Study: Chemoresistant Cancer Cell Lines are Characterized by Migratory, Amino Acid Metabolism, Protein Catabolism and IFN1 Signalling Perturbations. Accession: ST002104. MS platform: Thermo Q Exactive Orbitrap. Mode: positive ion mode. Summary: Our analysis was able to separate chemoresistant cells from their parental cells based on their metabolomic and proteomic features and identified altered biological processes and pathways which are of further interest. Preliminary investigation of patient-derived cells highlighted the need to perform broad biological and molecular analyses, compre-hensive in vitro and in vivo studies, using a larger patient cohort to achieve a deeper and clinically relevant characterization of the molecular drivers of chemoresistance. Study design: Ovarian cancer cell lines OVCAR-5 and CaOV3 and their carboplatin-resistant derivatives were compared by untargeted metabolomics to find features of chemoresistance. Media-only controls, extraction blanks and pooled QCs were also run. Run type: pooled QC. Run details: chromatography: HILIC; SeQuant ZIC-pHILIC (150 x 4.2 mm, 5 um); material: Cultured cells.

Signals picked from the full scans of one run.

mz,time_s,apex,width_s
117.440,730,1.6e6,11
118.738,730,1.5e6,15
118.107,730,1.4e6,15
175.119,730,9.0e5,29
118.069,730,3.5e6,15
140.068,730,1.4e6,13
209.017,730,1.4e6,13
297.080,730,1.4e6,10
476.329,730,1.3e6,20
212.116,730,1.1e6,7
1069.422,730,9.8e5,7
229.118,731,1.1e6,46
144.967,731,1.1e6,11
162.050,732,1.8e6,7
400.243,732,9.2e5,5
146.968,732,8.3e5,12
327.846,733,7.7e5,8
387.249,734,8.6e5,6
242.115,735,2.6e6,13
144.102,735,2.3e6,11
238.915,735,8.9e5,9
278.124,735,8.7e5,12
118.071,736,1.6e6,11
106.086,736,1.0e6,13
201.576,737,2.6e6,10
340.281,737,1.0e6,22
404.140,738,1.4e6,7
256.081,738,9.7e5,5
160.097,739,4.4e6,13
328.161,740,2.3e6,22
144.966,740,1.1e6,7
329.155,740,9.7e5,8
344.134,740,9.4e5,8
285.817,740,7.7e5,11
445.165,741,1.7e6,24
119.079,741,9.9e5,7
92.059,741,8.6e5,18
207.001,742,1.2e6,17
212.106,742,1.2e6,7
157.097,743,3.8e6,17
160.034,743,3.5e6,12
115.440,743,2.9e6,10
237.148,743,2.8e6,13
568.407,743,1.4e6,15
390.161,744,2.3e6,9
430.093,744,1.6e6,8
121.081,744,1.4e6,20
483.243,745,3.5e6,11
229.154,745,3.0e6,16
309.950,745,2.4e6,20
408.111,745,2.1e6,9
343.242,745,1.8e6,12
147.978,745,1.3e6,18
275.098,745,1.2e6,11
145.000,745,1.1e6,6
246.030,746,1.4e6,15
523.174,746,1.1e6,8
116.108,747,2.6e6,6
545.156,747,1.7e6,11
116.050,748,3.4e6,21
498.281,748,1.3e6,9
951.038,748,1.2e6,7
116.043,749,3.4e6,5
307.952,749,2.9e6,18
205.003,749,2.6e6,17
453.845,749,2.5e6,39
488.296,749,1.5e6,15
198.089,750,4.3e6,16
116.706,750,3.4e6,12
200.176,750,2.4e6,14
116.091,750,4.6e6,5
115.442,750,3.4e6,9
421.156,750,1.2e6,5
195.123,750,1.0e6,19
340.281,750,9.9e5,9
248.124,752,1.3e6,9
398.882,752,1.1e6,4
344.133,753,1.2e6,32
244.094,753,1.0e6,13
133.061,755,5.1e6,12
144.994,755,1.5e6,8
950.930,755,1.2e6,17
359.069,756,1.9e6,13
115.050,758,2.1e6,14
255.101,758,1.2e6,13
247.129,758,1.1e6,14
277.089,758,1.1e6,8
155.042,759,2.5e6,8
599.401,759,1.3e6,70
243.133,759,1.3e6,13
505.127,759,8.6e5,8
129.055,759,4.0e6,8
147.065,759,3.6e6,13
574.094,759,2.7e6,13
164.092,759,1.5e6,6
697.538,759,1.3e6,53
391.284,759,1.1e6,22
205.098,759,8.5e5,19
169.047,760,3.2e6,10
133.106,760,1.2e6,24
147.115,760,1.1e6,14
247.058,761,1.5e6,14
224.059,761,8.5e5,19
121.958,761,8.0e5,7
950.819,762,8.8e5,8
162.169,763,1.6e6,14
380.134,763,8.8e5,6
212.128,764,1.2e6,13
163.110,765,3.4e6,13
214.100,765,1.9e6,33
141.114,765,1.4e6,69
314.084,765,1.3e6,17
175.118,766,1.0e6,21
174.085,766,9.0e5,17
162.124,767,4.1e6,14
162.139,767,3.1e6,4
161.092,767,1.5e6,24
182.149,767,8.9e5,5
386.139,767,8.3e5,7
205.119,768,2.5e6,15
262.128,768,2.5e6,11
145.105,768,1.9e6,15
235.926,768,9.8e5,11
144.066,768,9.3e5,12
120.052,768,8.7e5,15
148.047,768,8.7e5,17
400.244,768,8.0e5,15
223.108,769,2.1e6,15
91.054,769,1.4e6,15
107.049,769,1.2e6,15
162.164,769,1.2e6,16
182.065,769,5.3e6,15
182.143,769,1.3e6,9
128.071,769,1.0e6,27
271.014,769,8.8e5,14
162.086,770,1.1e6,8
401.214,770,7.7e5,43
363.155,771,5.0e6,14
274.092,771,3.0e6,19
118.065,771,2.4e6,15
437.132,771,1.3e6,15
610.174,771,1.0e6,8
950.927,771,9.7e5,12
137.060,771,9.7e5,12
145.100,771,8.1e5,16
385.131,772,4.0e6,20
244.129,772,2.1e6,13
121.065,772,1.6e6,17
124.087,772,1.5e6,39
222.097,772,1.4e6,22
197.090,773,3.5e6,20
182.095,773,3.2e6,15
632.156,773,1.3e6,11
144.967,773,1.1e6,13
147.084,773,1.0e6,10
195.123,773,7.6e5,6
182.103,774,2.0e6,15
664.116,774,1.9e6,39
123.964,774,1.7e6,79
212.074,774,1.5e6,26
331.254,774,1.0e6,11
166.086,774,1.0e6,25
124.047,775,1.3e6,15
276.196,775,1.2e6,44
150.059,775,9.0e5,13
188.035,776,4.6e6,14
229.118,776,3.0e6,39
344.091,776,2.2e6,13
182.050,776,2.2e6,9
285.030,776,1.9e6,18
208.118,776,1.1e6,24
194.084,776,1.0e6,36
327.847,776,9.8e5,60
328.106,776,9.0e5,19
287.028,776,8.8e5,14
273.040,776,7.6e5,24
500.713,776,7.6e5,44
950.819,777,1.1e6,14
227.677,777,8.5e5,45
429.101,778,1.8e6,11
244.079,778,1.4e6,31
288.253,778,1.2e6,35
149.027,778,1.2e6,9
191.103,778,8.7e5,25
220.064,779,3.6e6,15
322.107,779,2.7e6,13
332.561,779,1.5e6,25
144.998,779,1.2e6,53
190.108,779,9.0e5,13
172.067,779,8.6e5,15
144.970,779,2.3e6,69
277.089,779,1.6e6,13
144.960,779,1.3e6,16
106.086,779,1.2e6,51
146.968,779,1.0e6,32
175.119,779,1.0e6,30
224.128,780,3.8e6,93
156.102,780,1.9e6,11
283.818,780,1.6e6,66
88.076,780,1.4e6,25
285.817,780,1.2e6,21
278.105,780,9.1e5,16
387.248,780,8.7e5,27
129.102,780,8.4e5,19
134.081,781,2.4e6,25
248.027,781,2.3e6,15
238.915,781,1.0e6,34
196.074,781,8.7e5,7
257.151,781,8.3e5,38
146.165,782,2.6e6,82
202.082,782,2.5e6,14
290.209,782,2.4e6,13
144.967,782,1.5e6,21
325.849,783,2.1e6,59
144.936,783,1.0e6,44
170.058,783,9.1e5,28
121.958,783,8.0e5,30
192.888,784,4.8e6,75
129.066,785,1.0e6,12
132.965,786,2.0e6,49
145.002,786,1.5e6,7
279.119,786,1.0e6,15
144.992,787,2.3e6,60
276.728,787,1.3e6,26
281.820,787,1.3e6,55
146.990,787,1.0e6,24
145.027,787,9.9e5,19
156.077,788,1.1e6,28
247.058,789,5.1e6,14
194.886,789,4.2e6,67
411.780,789,3.5e6,68
178.086,789,1.3e6,25
146.993,789,1.2e6,24
121.966,789,3.8e6,96
384.150,789,1.8e6,20
144.963,789,1.4e6,7
401.176,789,1.0e6,18
777.500,789,8.5e5,9
269.039,790,1.7e6,12
130.086,790,1.4e6,26
275.135,790,8.0e5,10
130.967,791,3.7e6,68
233.063,791,1.6e6,16
504.709,791,1.2e6,49
145.030,791,8.8e5,36
144.938,791,7.6e5,33
236.917,792,3.8e6,59
144.994,792,2.6e6,53
144.973,792,1.9e6,58
144.960,792,1.6e6,6
414.781,792,8.5e5,15
178.123,792,7.7e5,28
147.000,792,7.7e5,31
146.957,792,7.6e5,4
415.776,793,4.7e6,49
112.087,793,2.2e6,73
203.103,793,1.7e6,14
502.711,793,1.4e6,52
196.884,793,1.3e6,37
688.113,795,1.5e6,15
349.265,795,1.2e6,61
145.005,797,1.3e6,29
143.081,798,1.0e6,10
333.570,799,2.0e6,11
309.129,799,1.1e6,28
250.009,800,9.0e5,9
168.057,800,8.3e5,18
144.962,802,1.5e6,25
149.027,803,5.0e6,15
172.067,803,3.0e6,15
117.066,803,2.4e6,16
188.103,803,1.7e6,15
210.017,803,1.5e6,10
830.041,803,1.1e6,19
166.039,803,8.8e5,10
236.150,804,2.0e6,16
332.147,804,1.5e6,13
377.141,804,8.0e5,12
264.108,806,1.1e6,16
181.008,806,9.9e5,12
347.094,808,4.3e6,12
352.253,808,1.4e6,19
703.499,808,7.7e5,9
176.092,809,1.3e6,19
369.076,809,1.2e6,15
290.134,809,1.0e6,15
85.028,809,9.6e5,18
145.050,810,3.2e6,17
212.116,810,1.2e6,7
272.134,810,1.2e6,15
375.198,810,1.0e6,15
304.100,810,9.7e5,15
464.334,810,9.2e5,17
277.089,810,3.1e6,15
204.087,810,2.3e6,51
127.039,810,1.9e6,17
174.033,810,1.6e6,27
132.066,810,1.3e6,10
362.241,810,1.1e6,15
351.158,810,1.0e6,15
225.034,811,1.8e6,17
104.107,811,1.3e6,8
212.074,811,1.3e6,22
163.060,811,1.2e6,19
86.096,811,1.0e6,15
212.079,811,9.4e5,5
391.101,811,7.6e5,10
244.079,812,3.8e6,18
383.116,812,2.9e6,15
386.146,812,1.1e6,15
286.140,812,7.8e5,13
622.963,813,1.3e6,14
314.085,813,7.7e5,12
309.017,815,2.2e6,20
203.020,815,1.0e6,16
761.192,816,1.4e6,17
220.064,816,1.3e6,12
198.996,816,1.3e6,13
356.279,816,9.2e5,12
888.139,817,8.3e5,6
168.077,817,8.1e5,25
560.963,817,8.1e5,14
274.092,818,3.2e6,16
348.070,818,2.5e6,11
241.130,818,8.3e5,6
340.281,818,8.1e5,10
438.059,819,1.5e6,10
247.017,819,1.5e6,16
97.029,819,8.3e5,5
292.103,820,3.5e6,15
86.096,820,2.3e6,14
189.087,820,1.1e6,12
265.027,820,8.0e5,15
205.118,820,1.4e6,9
136.062,820,9.7e5,10
460.155,821,3.0e6,15
542.069,821,2.6e6,13
460.042,821,1.1e6,7
123.055,822,5.2e6,17
354.077,822,4.8e6,12
491.180,822,2.8e6,16
446.160,822,2.2e6,17
280.133,822,2.0e6,19
792.061,822,1.8e6,14
146.081,822,1.3e6,18
376.059,822,1.1e6,8
708.080,823,4.0e6,14
185.077,824,2.0e6,30
90.055,825,2.2e6,15
258.227,826,3.2e6,7
465.107,826,2.7e6,6
146.986,826,1.7e6,4
451.989,826,1.4e6,11
408.644,827,1.8e6,8
284.133,827,1.6e6,23
258.049,828,3.9e6,8
280.041,828,2.1e6,18
86.097,829,4.6e6,11
98.984,829,3.9e6,15
470.039,829,2.9e6,14
198.975,829,2.5e6,12
462.171,829,2.4e6,9
219.134,829,1.7e6,17
212.106,829,1.6e6,9
325.848,829,1.6e6,13
168.077,829,1.2e6,29
448.175,830,4.1e6,13
342.066,830,3.4e6,10
515.213,830,3.8e6,8
362.083,830,3.5e6,16
273.094,830,2.4e6,12
261.605,830,2.4e6,9
616.020,830,1.2e6,5
260.219,831,3.8e6,9
256.026,831,3.7e6,7
386.056,831,3.4e6,12
361.059,831,1.5e6,7
166.062,831,1.3e6,15
92.058,831,1.1e6,15
470.157,831,1.1e6,6
227.051,832,3.5e6,15
532.039,832,2.4e6,11
408.037,832,2.3e6,14
696.535,832,1.6e6,21
170.058,833,3.6e6,15
303.077,833,1.9e6,15
361.087,834,1.1e6,7
554.020,834,1.0e6,5
183.086,835,5.0e6,15
455.349,835,1.6e6,25
191.103,835,1.5e6,7
165.076,835,1.2e6,7
204.087,835,1.1e6,9
449.991,835,9.5e5,5
311.033,836,1.2e6,11
144.992,837,1.5e6,19
331.111,838,1.6e6,12
147.022,838,9.4e5,7
200.113,839,1.4e6,12
206.056,839,3.2e6,18
